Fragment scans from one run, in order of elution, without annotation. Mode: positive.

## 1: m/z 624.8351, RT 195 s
big peaks: 622.0287
mid-size peaks: 540.0053	623.0316

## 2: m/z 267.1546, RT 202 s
big peaks: 267.1534
mid-size peaks: 249.1436

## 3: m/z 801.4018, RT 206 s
big peaks: 383.1907	514.2865
mid-size peaks: 86.0941	155.0793	187.0693	240.1684	247.1271	268.1620	384.1926	442.1907	515.2905	516.2900	537.2736	555.2809	615.3317	801.4063
small peaks: 270.1056	369.2106	556.2814

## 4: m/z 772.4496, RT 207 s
big peaks: 169.1322	197.1268	316.1837	326.1699	344.1797
mid-size peaks: 86.0936	102.0559	187.1414	215.1381	243.1257	298.1794	299.1760	300.1480	308.1560	309.1623	317.1854	327.1674	345.1852	393.1833	411.2654	421.2409	429.2694	439.2547	457.2679	458.2722	772.4470

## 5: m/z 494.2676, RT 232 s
big peaks: 494.2684
small peaks: 129.1013

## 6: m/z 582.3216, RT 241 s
big peaks: 582.3218
mid-size peaks: 110.0679	579.8105

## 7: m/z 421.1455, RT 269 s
big peaks: 421.1467
mid-size peaks: 229.0679

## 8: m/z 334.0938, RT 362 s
big peaks: 105.0309	149.0569	160.9881
mid-size peaks: 106.0347	150.0604	178.9991	197.0095	249.0405

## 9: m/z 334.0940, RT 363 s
big peaks: 105.0310	149.0572	160.9889	178.9990
mid-size peaks: 106.0345	150.0608	161.9906	197.0096	249.0404
small peaks: 77.0365	215.0199

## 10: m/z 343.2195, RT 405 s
big peaks: 105.0315	163.0732
mid-size peaks: 106.0343	164.0762

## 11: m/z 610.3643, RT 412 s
big peaks: 610.3615
mid-size peaks: 608.3601	608.6913
small peaks: 89.0578	121.0635	133.0833	177.1123	221.1386	233.0649	247.2048	309.1736	337.2047	343.2201	363.1835	393.2134	407.1992	451.2253	463.2202	495.2626	525.3087	551.2997	555.2764	566.3345	581.3191	595.3380	606.9752	607.4261	608.0146

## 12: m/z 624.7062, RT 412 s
big peaks: 622.0330
mid-size peaks: 540.0095	623.0357	624.7033
small peaks: 477.9926

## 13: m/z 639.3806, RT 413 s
big peaks: 639.3798
mid-size peaks: 319.1972	320.2020	337.2078	338.2096	343.2238	344.2266	595.3437	596.0316	637.3724
small peaks: 339.2011	341.2020	355.2255	595.6835	596.3651	624.6941	625.0355	636.4678

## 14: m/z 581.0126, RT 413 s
big peaks: 581.0104
mid-size peaks: 578.3682	578.6721	578.8686	579.0064
small peaks: 89.0577	121.0640	133.0851	144.0753	165.0886	175.1063	177.1129	199.0941	210.1204	218.1183	221.1364	247.2073	287.1462	291.2376	315.1716	343.2213	407.2104	451.2289	451.2624	507.2823	552.2921	579.3046	579.3580

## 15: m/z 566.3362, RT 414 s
big peaks: 566.3354
mid-size peaks: 133.0840	563.9943	564.3312
small peaks: 89.0572	121.0632	144.0744	165.0903	177.1132	184.1070	188.1018	199.0930	221.1355	233.0699	247.2034	271.1507	291.2317	331.1660	337.2052	375.2017	407.2100	419.2312	451.2343	495.2705	525.2960	537.6380	563.4050	564.6592

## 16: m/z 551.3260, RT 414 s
big peaks: 551.3250
mid-size peaks: 549.3162	549.6517
small peaks: 89.0589	121.0621	133.0829	165.0941	166.0909	177.1129	199.0974	221.1404	247.2054	248.2118	287.1380	407.2053	451.2331	457.2050	475.2132	481.2673	522.9593	534.6415

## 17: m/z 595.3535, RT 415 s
big peaks: 595.3519
mid-size peaks: 337.2080	495.2497	551.3204
small peaks: 89.0570	124.0804	133.0842	147.0785	233.0726	551.9982	552.3321	565.9997	593.3407	593.6729

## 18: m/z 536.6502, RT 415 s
big peaks: 536.6490
mid-size peaks: 89.0576	133.0830	534.3424	534.6428	534.8462	534.9772
small peaks: 93.0670	109.1032	111.0406	121.0615	134.0896	147.0813	165.0900	166.0904	177.1085	233.0694	315.1816	339.2950	343.2165	363.1824	407.2022	451.2346	495.2598	525.2957

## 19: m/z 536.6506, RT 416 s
big peaks: 536.6493
mid-size peaks: 534.3417	534.6429	534.8399	534.9780
small peaks: 89.0588	133.0814	233.0706	247.2030	277.0959	391.1879	407.2002	449.2343	451.2342	495.2650	507.2804

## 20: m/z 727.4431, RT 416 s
big peaks: 727.4409
small peaks: 89.0589	121.0616	133.0845	165.0884	166.0867	177.1100	247.2056	291.2327	451.2343	724.9421

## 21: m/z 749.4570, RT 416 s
big peaks: 749.4546
small peaks: 89.0598	102.0660	124.0791	133.0851	166.0923	177.1119	184.0692	247.2039	291.2349	451.2337	683.4131	705.9290	746.4509	746.9485	747.4545

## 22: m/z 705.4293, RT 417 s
big peaks: 705.4279
small peaks: 89.0581	133.0849	177.1095	247.2036	291.2338	702.4203	702.9208

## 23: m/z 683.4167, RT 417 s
big peaks: 683.4144
small peaks: 89.0571	121.0648	124.0781	133.0850	177.1094	247.2061	291.2313	640.3658	680.4099	680.9029	681.4045

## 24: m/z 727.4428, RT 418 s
big peaks: 727.4421
small peaks: 102.0659	117.0899	121.0634	133.0870	177.1090	247.2048	291.2291	407.2126	451.2223	661.3959	661.9005	683.4163	724.4255	724.9163

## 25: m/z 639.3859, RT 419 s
big peaks: 639.3847
small peaks: 85.0992	89.0577	121.0616	127.1466	133.0827	177.1121	247.2006	291.2313	331.1708	365.1359	407.2029	596.3334	596.8277	608.3340	636.3765	636.8755	637.3581	637.8762

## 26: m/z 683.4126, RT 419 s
big peaks: 683.4122
small peaks: 89.0554	291.2304	423.2024	617.3605	680.3945	680.9154	681.3860

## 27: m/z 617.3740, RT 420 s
big peaks: 617.3715
mid-size peaks: 477.9922	540.0088	558.0199
small peaks: 89.0578	269.9375	289.9421	290.9337	311.9453	331.9547	337.1011	351.9560	373.9639	393.9728	395.9663	411.9848	413.9780	415.9728	455.9876	457.9850	475.9941	614.3644	614.8690

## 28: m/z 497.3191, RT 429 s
big peaks: 497.3177
small peaks: 89.0574	177.1089	233.0685	379.1574	385.1809	397.1751	433.1934	477.3213	494.3134	495.3130

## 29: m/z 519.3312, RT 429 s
big peaks: 517.3707	519.3307

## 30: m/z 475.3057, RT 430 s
big peaks: 473.3432	475.3052
mid-size peaks: 472.3012

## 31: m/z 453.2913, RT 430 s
big peaks: 453.2924
mid-size peaks: 133.0844	450.2827
small peaks: 89.0579	233.0673

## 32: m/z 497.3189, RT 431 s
big peaks: 497.3172
small peaks: 89.0581	133.0825	339.2111	379.1615	415.1846	433.1978	494.3073	494.8112	495.3166

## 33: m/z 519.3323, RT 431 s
big peaks: 517.3712	519.3312
small peaks: 516.8224

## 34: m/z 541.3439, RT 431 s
big peaks: 541.3444
small peaks: 538.3452	538.8335

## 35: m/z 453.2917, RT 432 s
big peaks: 453.2915
mid-size peaks: 450.7820
small peaks: 133.0820	207.0561	321.2007	339.2182	353.1993	450.2800

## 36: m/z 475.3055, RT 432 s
big peaks: 475.3041
mid-size peaks: 473.3440
small peaks: 133.0838	472.2988	472.7919	473.2999

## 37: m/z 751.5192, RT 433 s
big peaks: 751.5186
small peaks: 751.3669

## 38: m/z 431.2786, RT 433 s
big peaks: 429.3194	431.2781
mid-size peaks: 89.0586	177.1081	311.2932	428.2742	428.7683

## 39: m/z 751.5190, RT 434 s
big peaks: 751.5187

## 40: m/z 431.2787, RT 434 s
big peaks: 431.2781
mid-size peaks: 89.0577	428.2709	428.7785	429.3182
small peaks: 311.2908	321.1287

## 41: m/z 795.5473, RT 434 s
big peaks: 795.5452

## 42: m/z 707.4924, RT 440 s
big peaks: 707.4922

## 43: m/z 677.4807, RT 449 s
big peaks: 677.4822
small peaks: 445.2276	619.4412	675.4543

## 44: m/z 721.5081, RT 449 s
big peaks: 721.5085
small peaks: 719.4482

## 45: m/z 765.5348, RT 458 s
big peaks: 765.5353

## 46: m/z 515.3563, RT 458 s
big peaks: 515.3541
mid-size peaks: 377.2627	477.3365	513.3663
small peaks: 443.3182

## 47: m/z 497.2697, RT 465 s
big peaks: 497.2751
mid-size peaks: 497.3442

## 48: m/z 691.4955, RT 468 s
big peaks: 691.4970

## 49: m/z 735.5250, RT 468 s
big peaks: 735.5226
mid-size peaks: 184.0717

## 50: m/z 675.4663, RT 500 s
big peaks: 675.4658
small peaks: 674.4324

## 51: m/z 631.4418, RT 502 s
big peaks: 631.4407
mid-size peaks: 629.4521
small peaks: 628.4527

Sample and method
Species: Homo sapiens
Instrument: maXis
Preparation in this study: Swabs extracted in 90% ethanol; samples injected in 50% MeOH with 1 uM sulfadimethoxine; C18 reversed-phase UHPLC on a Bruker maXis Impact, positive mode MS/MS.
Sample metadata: method: C18 RP-UHPLC, positive, Bruker maXis Impact; material: vaginal swab; clinical group: pregnant; treatment: before probiotic supplement
Title: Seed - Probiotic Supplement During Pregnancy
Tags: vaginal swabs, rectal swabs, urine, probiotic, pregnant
